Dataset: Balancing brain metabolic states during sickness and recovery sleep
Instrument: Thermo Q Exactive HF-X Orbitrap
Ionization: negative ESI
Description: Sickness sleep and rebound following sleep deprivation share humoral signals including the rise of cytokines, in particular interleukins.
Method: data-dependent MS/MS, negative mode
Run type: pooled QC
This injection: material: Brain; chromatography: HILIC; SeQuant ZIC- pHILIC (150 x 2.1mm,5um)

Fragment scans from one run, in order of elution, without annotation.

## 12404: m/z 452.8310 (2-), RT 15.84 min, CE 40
{62.9640(35) 76.9798(472) 78.9587(88) 228.1868(85) 303.4761(30) 304.2957(35) 340.7027(25) 395.8344(25) 417.8459(31) 452.8314(999) 470.8421(465) 571.0801(29) 629.5784(28) 822.9009(28)}

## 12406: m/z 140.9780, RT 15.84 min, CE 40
{63.9144(507) 64.0684(450) 69.9903(441) 74.9936(999)}

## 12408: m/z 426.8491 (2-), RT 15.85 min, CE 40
{62.8232(41) 66.8821(34) 76.9797(440) 78.9589(115) 82.9331(43) 94.0960(33) 98.1826(34) 148.7215(45) 188.9387(338) 198.4342(42) 294.9011(56) 426.8489(999) 698.6660(50)}

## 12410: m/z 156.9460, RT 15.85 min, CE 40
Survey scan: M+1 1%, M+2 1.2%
{78.9590(999) 156.9460(960)}

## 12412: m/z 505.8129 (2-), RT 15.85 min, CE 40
{71.3616(29) 76.0974(21) 76.9798(194) 78.9587(39) 80.6177(21) 98.5397(21) 152.5072(21) 186.8123(21) 191.1282(27) 228.9712(55) 269.4379(23) 278.3717(24) 304.2659(26) 304.3002(28) 309.0090(21) 505.8133(999) 617.2548(25) 738.1327(22) 794.2903(27)}

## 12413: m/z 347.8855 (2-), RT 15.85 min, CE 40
{56.9955(164) 59.9850(30) 76.9798(25) 162.9600(34) 188.9393(999) 206.9505(102) 229.3476(21) 229.3699(29) 294.9037(410) 312.9143(49) 347.8863(42) 400.8679(225) 506.8315(35)}

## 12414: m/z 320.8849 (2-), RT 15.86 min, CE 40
{56.9955(23) 76.9797(340) 78.9590(411) 116.9720(47) 134.9827(69) 188.9396(98) 229.0725(56) 242.8825(28) 260.8923(476) 264.9078(28) 280.8956(33) 298.9055(999) 320.8863(518) 338.8982(232) 340.8758(26) 342.8959(102) 364.8771(101) 370.8693(31)}

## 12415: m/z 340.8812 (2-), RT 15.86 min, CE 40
{56.9955(31) 57.5793(26) 71.2425(28) 76.9798(468) 78.9591(352) 93.6608(32) 153.4171(25) 162.0907(28) 188.9394(176) 227.2345(157) 238.8914(42) 304.2779(81) 320.8420(40) 320.8854(999) 340.8815(140) 370.8730(58) 385.8540(35)}

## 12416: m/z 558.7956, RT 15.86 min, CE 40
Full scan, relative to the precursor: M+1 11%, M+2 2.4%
{76.9797(844) 142.8836(124) 227.9875(691) 236.9950(142) 286.1081(153) 304.2732(281) 340.9891(156) 532.8091(180) 558.7962(999)}

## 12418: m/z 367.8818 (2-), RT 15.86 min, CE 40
{56.9955(103) 115.2522(22) 122.9675(20) 188.9393(999) 206.9497(107) 227.6866(79) 228.9306(78) 294.9035(449) 294.9390(32) 304.2773(47) 312.9139(62) 334.8964(168) 347.8856(134) 356.9084(24) 367.8775(23) 400.8674(355) 506.8315(35)}

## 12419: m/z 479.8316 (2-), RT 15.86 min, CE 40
{76.9797(300) 78.9589(55) 82.2180(24) 157.0512(27) 176.0471(25) 178.0389(25) 188.9390(245) 211.7410(27) 225.9661(31) 227.6648(30) 294.9037(57) 400.8683(67) 426.8463(27) 446.2395(25) 479.8313(999) 491.8151(38)}

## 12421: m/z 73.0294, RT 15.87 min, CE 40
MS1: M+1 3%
{71.0140(8) 73.0294(999)}

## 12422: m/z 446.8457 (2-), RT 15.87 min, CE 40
{67.2235(22) 74.5103(25) 76.9797(329) 78.9587(51) 147.1924(23) 188.9395(216) 227.7283(48) 227.7543(56) 294.9048(32) 304.2932(50) 400.8682(34) 426.8493(999) 427.3489(65) 446.8460(279) 468.8372(41) 517.6953(26)}

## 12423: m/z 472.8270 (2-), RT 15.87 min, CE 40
{76.9797(474) 78.9591(90) 87.5992(37) 174.2644(33) 191.1922(31) 273.5323(38) 313.5970(32) 452.8310(999) 453.3351(91) 472.8285(353) 494.8247(35) 720.5743(38)}

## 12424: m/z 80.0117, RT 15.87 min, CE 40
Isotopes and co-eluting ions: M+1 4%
{55.7700(999) 69.1945(891) 73.6369(900)}

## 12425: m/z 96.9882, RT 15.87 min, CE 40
{56.9955(361) 78.9590(999) 78.9669(146)}

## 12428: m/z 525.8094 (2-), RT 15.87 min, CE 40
{76.5069(32) 76.9798(294) 78.9591(41) 201.3459(39) 289.8660(39) 304.2650(75) 350.1547(37) 372.4200(40) 460.3386(47) 505.8133(999) 506.3147(128) 525.8093(538) 547.8023(49) 726.5535(47)}

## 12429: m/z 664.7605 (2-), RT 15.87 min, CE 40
{123.1012(6) 166.1842(13) 166.1990(14) 188.9385(12) 194.8815(6) 227.4970(11) 227.5239(22) 270.1975(6) 304.2861(12) 385.8528(12) 400.8638(7) 403.8625(27) 428.8347(11) 456.7421(7) 491.8159(13) 534.7957(11) 597.7821(38) 629.7690(22) 638.7781(11) 664.7600(999)}

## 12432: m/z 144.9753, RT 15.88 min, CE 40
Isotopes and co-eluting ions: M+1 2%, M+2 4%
{56.7912(138) 56.9956(999) 73.4548(115) 95.1753(115) 100.9848(152)}

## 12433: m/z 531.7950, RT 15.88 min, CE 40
{76.9799(724) 227.1153(999) 304.2607(241) 304.2962(319) 531.7962(235)}

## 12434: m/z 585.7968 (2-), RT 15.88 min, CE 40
{115.1455(12) 145.1432(11) 146.4456(15) 167.3850(12) 188.9388(67) 206.9496(18) 227.0249(66) 294.9036(23) 304.2780(39) 330.4310(12) 358.1885(12) 400.8660(22) 534.1087(12) 564.7932(18) 585.7959(999) 597.7822(19) 717.5820(13)}

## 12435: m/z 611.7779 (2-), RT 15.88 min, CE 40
{108.3994(29) 152.8534(24) 179.5335(28) 226.9226(168) 229.5182(30) 294.8995(35) 304.2597(38) 304.2926(44) 611.7773(999)}

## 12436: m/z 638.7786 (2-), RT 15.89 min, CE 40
{104.3743(9) 114.1505(10) 156.8719(9) 159.7032(13) 160.3595(9) 188.9389(29) 227.4234(56) 294.9029(14) 304.2829(26) 400.8643(17) 417.4379(10) 519.8693(11) 612.7858(10) 638.7778(999) 703.7399(12) 1021.6334(15)}

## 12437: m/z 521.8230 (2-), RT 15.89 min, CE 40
{157.5380(155) 170.3820(148) 171.9199(151) 176.2808(133) 188.9379(288) 197.0214(154) 206.7561(181) 229.4942(500) 479.8309(752) 499.8248(999) 549.4216(184)}

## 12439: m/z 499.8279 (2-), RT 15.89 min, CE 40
{76.9797(255) 77.3646(30) 78.6405(31) 78.9587(44) 177.9174(34) 188.9394(233) 226.9962(109) 227.0249(120) 284.6428(37) 294.9033(38) 304.2869(85) 400.8654(72) 422.8411(34) 479.8312(999) 480.3294(72) 499.8280(380) 653.4707(36) 735.1760(38) 983.3087(37)}

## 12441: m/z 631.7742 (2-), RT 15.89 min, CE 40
{91.7178(54) 103.4621(59) 119.3739(54) 207.3782(56) 218.9944(49) 226.8947(57) 273.2960(53) 491.2868(54) 609.7917(64) 611.7766(999) 612.2695(80) 631.7753(941) 647.8348(64) 1073.6371(60)}

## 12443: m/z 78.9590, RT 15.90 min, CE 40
{78.9188(7) 78.9590(999)}

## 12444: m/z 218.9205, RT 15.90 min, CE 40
{76.9798(67) 78.9590(999)}

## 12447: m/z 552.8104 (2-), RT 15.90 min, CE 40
{76.9795(171) 87.2338(41) 87.5293(40) 97.1031(50) 153.9250(48) 188.9397(249) 192.2639(49) 227.0405(318) 294.9010(87) 304.2635(93) 304.3009(100) 397.2084(44) 400.8660(78) 532.8145(999) 533.3168(125) 552.8096(614) 564.7829(63) 597.7706(62) 999.7053(52)}

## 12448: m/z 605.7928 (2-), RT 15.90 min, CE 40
{188.9385(59) 294.9032(29) 304.2919(42) 400.8665(44) 585.7957(999) 586.2998(113) 605.7921(432) 627.7874(35) 670.7545(21)}

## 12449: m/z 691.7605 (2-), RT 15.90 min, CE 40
{128.3488(6) 172.9353(14) 172.9514(14) 188.9395(22) 232.2156(7) 232.2388(10) 245.5643(6) 290.2518(7) 294.9010(9) 305.8257(7) 400.8663(18) 415.7353(7) 691.7604(999) 703.7394(10) 782.5957(7)}

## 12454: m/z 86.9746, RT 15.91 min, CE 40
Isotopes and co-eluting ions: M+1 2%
{78.9590(999)}

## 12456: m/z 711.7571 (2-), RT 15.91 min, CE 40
{188.9388(47) 294.9039(25) 304.2886(61) 380.4662(23) 400.8672(29) 638.7802(23) 658.7749(45) 659.2628(25) 670.7609(25) 691.6460(30) 691.7611(983) 692.2634(110) 711.7577(999) 733.7625(50) 834.6821(22) 1233.5752(24)}

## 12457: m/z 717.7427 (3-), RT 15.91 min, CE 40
{152.6786(11) 161.9335(9) 179.4302(17) 179.4457(16) 227.1312(46) 227.1585(16) 249.4970(11) 304.2650(21) 304.2997(10) 331.0544(9) 378.8657(11) 405.7777(10) 708.7434(13) 717.7424(999) 880.6827(22) 926.6313(13) 950.5917(12) 1032.6111(13) 1055.1183(20) 1179.5538(12) 1218.5396(20) 1219.5601(10) 1285.5203(18) 1306.3870(13) 1325.5256(34) 1351.4955(18) 1391.4756(15)}

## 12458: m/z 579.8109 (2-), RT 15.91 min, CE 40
{100.6863(21) 162.9599(29) 188.9393(619) 189.9432(20) 206.9499(55) 294.9036(514) 304.2657(47) 304.3017(33) 312.9136(93) 348.6650(20) 400.8678(999) 401.8700(22) 450.5222(20) 506.8330(259) 559.2928(33) 559.8141(828) 560.3163(69) 579.8109(300) 612.7938(166)}

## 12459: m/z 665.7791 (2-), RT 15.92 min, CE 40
{166.4403(14) 166.4542(13) 188.9393(290) 206.9500(37) 231.9246(12) 294.8653(13) 294.9035(252) 294.9387(18) 312.9142(53) 400.8141(13) 400.8677(520) 400.9289(19) 401.8708(22) 506.8313(210) 559.8146(52) 612.7969(168) 665.7782(999) 718.7628(57) 824.7251(38) 1257.4010(11)}

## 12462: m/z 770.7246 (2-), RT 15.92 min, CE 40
{121.5750(11) 131.6476(9) 188.9395(17) 192.6914(15) 304.2918(11) 524.7973(11) 770.7249(999)}

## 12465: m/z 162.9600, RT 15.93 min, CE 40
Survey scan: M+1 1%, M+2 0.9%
{56.9955(999) 96.9880(20) 122.9675(939) 140.9781(210) 162.9600(194)}

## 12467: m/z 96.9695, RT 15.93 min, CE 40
{56.9955(999) 69.0345(21) 78.9590(896) 78.9667(129) 96.9695(160)}

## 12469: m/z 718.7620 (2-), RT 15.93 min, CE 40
{179.6834(12) 179.7005(11) 188.9393(215) 206.9502(32) 294.9036(221) 304.2697(16) 312.9134(35) 400.8678(471) 506.8321(242) 506.9171(11) 507.8365(10) 559.8149(115) 560.3152(21) 612.7972(266) 613.3023(16) 665.7757(44) 718.7612(999) 771.7458(19) 824.7303(49) 930.6918(16)}
